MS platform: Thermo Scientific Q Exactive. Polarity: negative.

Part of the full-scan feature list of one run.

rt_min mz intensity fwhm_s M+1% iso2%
2.61 155.107 8.0e5 5 10 -
2.61 216.106 5.0e5 6 13 -
2.61 254.148 1.3e5 5 - -
2.61 695.239 4.2e5 5 43 -
2.61 283.417 2.1e5 5 - -
2.61 234.158 1.7e5 7 - -
2.61 331.191 1.3e5 11 - -
2.61 361.238 1.2e5 7 - -
2.61 309.243 1.2e5 6 - -
2.62 140.919 5.5e5 9 - -
2.62 500.139 3.7e5 5 29 -
2.62 209.154 3.3e5 6 - -
2.62 417.231 9.0e5 6 23 -
2.62 142.917 6.0e5 9 - -
2.62 225.062 3.6e5 7 - -
2.62 255.105 2.5e5 5 - -
2.62 250.145 2.4e5 10 - -
2.62 461.363 1.5e5 7 - -
2.63 253.144 7.1e5 6 - -
2.63 443.247 4.7e5 7 - -
2.63 255.360 2.6e5 7 - -
2.63 402.020 1.9e5 8 - -
2.63 445.084 1.8e5 8 39 -
2.63 241.181 1.7e5 6 - -
2.63 279.379 1.2e5 4 - -
2.63 298.148 1.1e5 6 - -
2.63 263.164 1.1e5 9 - -
2.63 303.063 1.1e5 8 - -
2.63 429.337 3.4e5 4 35 -
2.63 153.092 3.1e5 5 - -
2.63 387.097 2.0e5 6 35 -
2.63 281.118 1.7e5 4 - -
2.63 347.115 1.5e5 4 - -
2.63 282.096 1.1e5 6 - -
2.63 303.403 1.1e5 6 - -
2.64 150.009 1.8e5 5 - -
2.64 343.992 1.2e5 6 - -
2.64 333.149 1.2e5 9 - -
2.65 167.037 6.3e5 6 - -
2.65 265.180 3.6e5 5 17 -
2.65 343.650 1.6e5 7 - -
2.65 236.093 1.2e5 5 - -
2.65 159.030 7.2e5 7 - -
2.65 365.117 6.3e5 5 21 -
2.65 115.920 5.1e5 16 - -
2.65 166.044 4.0e5 6 - -
2.65 298.046 2.9e5 9 - -
2.65 115.076 2.7e5 20 - -
2.65 219.175 2.1e5 6 - -
2.65 334.095 2.0e5 5 - -
2.65 335.222 1.7e5 9 - -
2.65 444.249 1.4e5 7 - -
2.65 653.168 1.2e5 6 - -
2.65 356.157 1.1e5 7 - -
2.66 283.079 6.3e5 5 21 -
2.66 311.222 3.3e5 8 - -
2.66 327.175 3.1e5 4 28 -
2.66 164.035 2.7e5 5 - -
2.66 88.004 2.4e5 6 - -
2.66 242.176 2.0e5 6 - -
2.66 289.101 1.9e5 5 - -
2.66 323.144 1.6e5 5 - -
2.66 283.191 1.6e5 11 - -
2.66 341.154 1.5e5 4 - -
2.66 260.082 1.5e5 6 - -
2.66 192.049 6.9e5 5 11 -
2.66 345.185 4.4e5 7 25 -
2.66 403.191 4.3e5 7 29 -
2.66 247.170 1.4e5 4 - -
2.67 357.149 6.0e5 8 30 -
2.67 510.252 2.9e5 7 37 -
2.67 204.086 2.1e5 5 - -
2.67 163.076 4.5e5 5 - -
2.67 361.180 4.3e5 4 - -
2.67 227.165 2.1e5 6 - -
2.68 554.314 6.7e5 10 - -
2.68 434.006 1.6e5 6 - -
2.68 119.050 4.7e5 7 - -
2.68 203.094 4.1e5 5 - -
2.68 223.076 2.0e5 6 - -
2.68 396.348 1.9e5 5 - -
2.68 401.023 1.8e5 3 - -
2.68 241.039 1.5e5 4 - -
2.68 141.092 1.5e5 7 - -
2.68 185.082 1.2e5 5 - -
2.69 221.154 5.5e5 5 20 -
2.69 212.137 2.0e5 5 - -
2.69 74.990 1.7e5 7 - -
2.69 152.035 1.2e5 14 - -
2.69 178.844 2.7e5 10 - -
2.69 253.087 2.4e5 8 - -
2.69 299.043 2.3e5 8 - -
2.69 745.283 2.0e5 7 - -
2.69 343.134 1.7e5 5 - -
2.69 473.042 1.5e5 4 - -
2.69 167.144 1.5e5 4 - -
2.69 535.303 1.4e5 5 - -
2.69 521.082 1.4e5 4 - -
2.69 112.985 1.3e5 7 - -
2.69 558.291 1.3e5 7 - -
2.69 638.543 1.2e5 4 - -
2.69 225.007 1.1e5 8 - -
2.69 118.030 1.1e5 14 - -
2.70 200.075 4.5e5 5 - -
2.70 269.118 4.5e5 5 - -
2.70 515.431 3.5e5 4 45 -
2.70 560.398 3.2e5 3 - -
2.70 532.275 3.0e5 9 - -
2.70 300.987 2.8e5 7 - -
2.70 433.226 2.3e5 5 - -
2.70 149.060 2.2e5 4 - -
2.70 514.275 2.1e5 4 - -
2.70 642.575 1.8e5 4 - -
2.70 349.167 1.7e5 7 - -
2.70 373.062 1.4e5 7 - -
2.70 227.129 1.2e5 5 - -
2.70 173.045 1.2e5 3 - -
2.70 276.948 1.1e5 3 - -
2.70 359.165 7.9e5 6 26 -
2.70 336.159 7.8e5 10 - -
2.70 301.166 6.8e5 5 - -
2.70 270.617 4.2e5 6 - -
2.70 446.355 4.0e5 6 30 -
2.70 345.149 3.4e5 7 - -
2.70 387.211 3.3e5 5 - -
2.70 180.842 2.9e5 9 - -
2.70 269.610 2.8e5 5 - -
2.70 372.065 2.6e5 6 - -
2.70 145.087 2.5e5 5 - -
2.70 479.373 2.4e5 5 - -
2.70 362.184 2.0e5 5 - -
2.70 639.556 1.8e5 3 - -
2.70 367.212 1.8e5 4 - -
2.70 215.092 1.7e5 4 - -
2.70 467.137 1.4e5 2 - -
2.70 274.950 1.2e5 3 - -
2.70 120.016 1.2e5 12 - -
2.71 613.540 9.2e5 10 40 11
2.71 237.092 5.7e5 5 22 -
2.71 463.116 4.3e5 3 - -
2.71 637.541 3.2e5 3 - -
2.71 195.024 2.3e5 7 - -
2.71 433.065 1.3e5 4 - -
2.71 415.016 1.3e5 5 - -
2.71 361.187 8.4e5 5 - -
2.71 404.300 6.4e5 3 - -
2.71 447.062 4.8e5 6 30 -
2.71 359.046 2.8e5 3 - -
2.71 467.242 2.7e5 4 - -
2.71 199.134 2.5e5 5 - -
2.71 337.167 2.3e5 7 - -
2.71 389.076 2.3e5 4 - -
2.71 532.367 2.1e5 5 - -
2.71 661.540 1.5e5 3 - -
2.71 241.144 1.4e5 11 - -
2.71 685.540 1.1e5 2 - -
2.71 279.029 1.1e5 6 - -
2.71 239.013 1.1e5 5 - -
2.72 461.118 5.2e5 4 - -
2.72 501.416 2.8e5 3 - -
2.72 406.210 2.5e5 4 - -
2.72 479.110 2.3e5 4 - -
2.72 487.400 2.3e5 2 - -
2.72 76.970 2.1e5 16 - -
2.72 309.101 1.3e5 5 - -
2.72 299.080 1.2e5 4 - -
2.72 415.306 8.9e5 7 27 -
2.72 225.025 7.2e5 6 - -
2.72 179.034 6.8e5 8 - -
2.72 459.332 5.4e5 5 33 -
2.72 390.544 4.1e5 2 - -
2.72 641.572 4.1e5 4 - -
2.72 697.284 3.2e5 3 - -
2.72 80.940 3.1e5 2 - -
2.72 431.338 2.6e5 5 - -
2.72 530.259 2.3e5 6 - -
2.72 477.112 2.3e5 2 - -
2.72 133.991 2.2e5 7 - -
2.72 375.160 1.5e5 6 - -
2.72 193.086 1.5e5 1 - -
2.72 302.168 1.2e5 3 - -
2.73 461.290 8.0e5 6 - -
2.73 265.074 6.1e5 33 - -
2.73 246.007 3.6e5 2 - -
2.73 533.288 2.8e5 4 - -
2.73 243.196 2.0e5 3 - -
2.73 224.027 8.1e5 6 - -
2.73 454.171 8.0e5 5 26 92
2.73 213.149 5.4e5 5 - -
2.73 80.893 4.6e5 2 - -
2.73 93.034 3.2e5 2 - -
2.73 400.305 3.2e5 5 - -
2.73 379.015 2.5e5 7 - -
2.73 262.620 2.1e5 4 - -
2.73 420.249 2.1e5 3 - -
2.73 283.111 2.1e5 4 - -
2.73 297.153 2.0e5 2 - -
2.73 621.400 2.0e5 4 - -
2.73 258.991 1.6e5 3 - -
2.74 405.207 7.7e5 6 - -
